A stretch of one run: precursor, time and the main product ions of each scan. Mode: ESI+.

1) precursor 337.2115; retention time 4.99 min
m/z,Relative
59.063,100
254.154,7
279.092,5
337.209,61

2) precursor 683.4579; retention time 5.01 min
m/z,Relative
59.065,5
282.057,1
495.393,2
566.243,2
622.305,6
623.304,10
623.334,4
623.365,2
624.504,5
666.484,1
683.463,100

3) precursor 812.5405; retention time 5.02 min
m/z,Relative
184.072,7
309.248,3
311.259,31
313.276,32
337.274,27
339.286,3
359.255,4
361.273,22
385.272,24
387.292,25
389.313,2
627.535,4
627.563,2
629.519,6
698.504,2
753.436,4
753.473,2
753.499,4
754.542,6
777.512,12
777.551,3
794.558,6
794.585,3
795.519,41
812.533,100

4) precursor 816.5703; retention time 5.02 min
m/z,Relative
163.114,1
184.073,17
219.177,3
657.504,2
659.375,3
659.401,2
675.520,1
686.421,2
686.444,2
687.385,2
757.481,2
758.525,3
758.559,2
780.565,1
782.575,15
798.566,27
799.542,4
816.573,100

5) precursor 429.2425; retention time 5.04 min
m/z,Relative
59.063,3
165.085,3
165.098,4
429.238,100

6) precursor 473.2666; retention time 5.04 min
m/z,Relative
59.063,15
59.073,2
413.266,27
456.269,5
473.270,100

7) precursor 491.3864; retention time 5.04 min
m/z,Relative
59.063,30
100.117,5
101.107,9
432.358,8
474.300,2
491.389,100

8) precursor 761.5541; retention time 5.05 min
m/z,Relative
184.073,20
602.523,15
698.513,4
702.498,6
702.516,4
703.507,79
743.521,3
743.550,15
761.561,100

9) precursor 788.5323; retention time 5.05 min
m/z,Relative
184.073,66
311.259,77
335.260,36
337.272,100
339.288,48
363.290,58
365.306,9
518.272,10
520.344,4
599.505,11
605.465,4
647.521,7
651.378,14
728.500,6
729.409,5
729.444,14
729.479,5
730.496,13
730.537,58
753.508,32
770.556,27
770.589,6
771.480,9
771.528,74

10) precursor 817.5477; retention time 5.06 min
m/z,Relative
163.111,5
184.071,2
219.173,16
364.187,5
470.225,9
526.290,10
576.272,4
632.336,13
688.395,41
713.487,2
744.453,24
799.564,2
800.522,10
817.547,100

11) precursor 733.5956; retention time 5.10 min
m/z,Relative
184.073,23
675.545,100
733.593,23

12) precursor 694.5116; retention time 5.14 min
m/z,Relative
184.072,7
474.475,4
492.474,5
579.534,100
664.975,4
677.518,4

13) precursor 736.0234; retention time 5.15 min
m/z,Relative
184.073,11
678.508,100

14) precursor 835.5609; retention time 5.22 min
m/z,Relative
184.073,4
219.175,5
308.123,3
364.188,11
526.297,5
582.353,7
688.391,3
776.579,4
777.579,56
835.555,100

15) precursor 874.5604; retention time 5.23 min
m/z,Relative
184.073,5
375.290,12
385.274,10
518.160,4
575.502,4
603.538,3
620.392,3
666.405,3
691.475,3
729.519,2
798.570,2
816.610,38
839.524,4
856.560,2
857.540,7
874.561,100

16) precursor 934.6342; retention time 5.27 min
m/z,Relative
415.176,4
471.239,5
527.300,8
563.240,2
581.240,5
583.356,2
619.296,3
637.299,7
639.426,2
675.352,5
693.363,11
731.416,7
749.428,15
787.474,1
805.488,5
843.556,1
861.541,1
861.562,2
934.641,100

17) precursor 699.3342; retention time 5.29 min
m/z,Relative
494.489,4
516.475,41
640.468,100

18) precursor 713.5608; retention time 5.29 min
m/z,Relative
184.073,32
524.475,7
543.424,2
544.445,1
640.444,2
653.477,2
654.468,3
667.440,2
699.548,7
700.541,6
704.526,32
705.524,28
713.552,100

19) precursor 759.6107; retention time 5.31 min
m/z,Relative
184.073,20
363.282,10
364.292,12
574.498,19
600.508,5
618.518,9
640.477,8
699.536,29
701.560,100
741.519,5

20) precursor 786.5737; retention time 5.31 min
m/z,Relative
184.073,19
627.533,5
645.545,20
728.522,100
786.568,98

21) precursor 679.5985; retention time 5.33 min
m/z,Relative
184.073,100
185.076,38
186.077,16

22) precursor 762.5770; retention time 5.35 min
m/z,Relative
184.073,14
704.525,100
762.574,29

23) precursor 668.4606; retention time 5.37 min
m/z,Relative
159.087,5
163.113,3
187.154,4
215.142,4
253.125,3
308.207,18
361.272,41
527.450,10
539.246,2
595.321,30
650.440,3
651.379,59
668.467,100

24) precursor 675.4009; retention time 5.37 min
m/z,Relative
184.073,100
534.455,14
657.505,4

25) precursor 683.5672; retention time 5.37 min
m/z,Relative
494.497,3
500.501,13
624.496,24
683.566,100

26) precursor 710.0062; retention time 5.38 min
m/z,Relative
124.998,15
146.977,10
184.073,94
185.073,7
450.305,86
464.324,23
476.303,28
476.315,11
494.493,64
521.447,9
595.894,51
630.410,20
653.458,27
656.426,27
656.460,27
680.476,41
692.487,21
692.513,7
692.550,53
693.488,14
693.534,100
701.545,7
704.506,45
704.534,27
705.514,10
705.526,47

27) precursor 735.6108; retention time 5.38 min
m/z,Relative
184.073,22
339.292,8
340.295,9
549.490,9
550.489,72
677.558,100

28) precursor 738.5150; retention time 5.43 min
m/z,Relative
184.073,9
549.484,100
555.437,12
596.476,5
597.479,36
679.435,8
704.519,6
721.502,8

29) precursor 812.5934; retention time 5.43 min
m/z,Relative
184.073,14
623.502,5
754.538,100
812.586,60

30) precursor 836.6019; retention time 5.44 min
m/z,Relative
184.073,7
494.486,9
512.503,22
576.507,7
649.533,6
650.523,20
651.524,100
778.538,52

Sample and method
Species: Homo sapiens
Material: cultured hepatoma cells
Medium: delipidated serum DMEM
Genotype: PPP1R3B overexpression
Treatment: oleic acid 200 uM
Method: positive mode QTOF lipidomics
Strain: HuH-7 Lok
Time: 24 h
Project: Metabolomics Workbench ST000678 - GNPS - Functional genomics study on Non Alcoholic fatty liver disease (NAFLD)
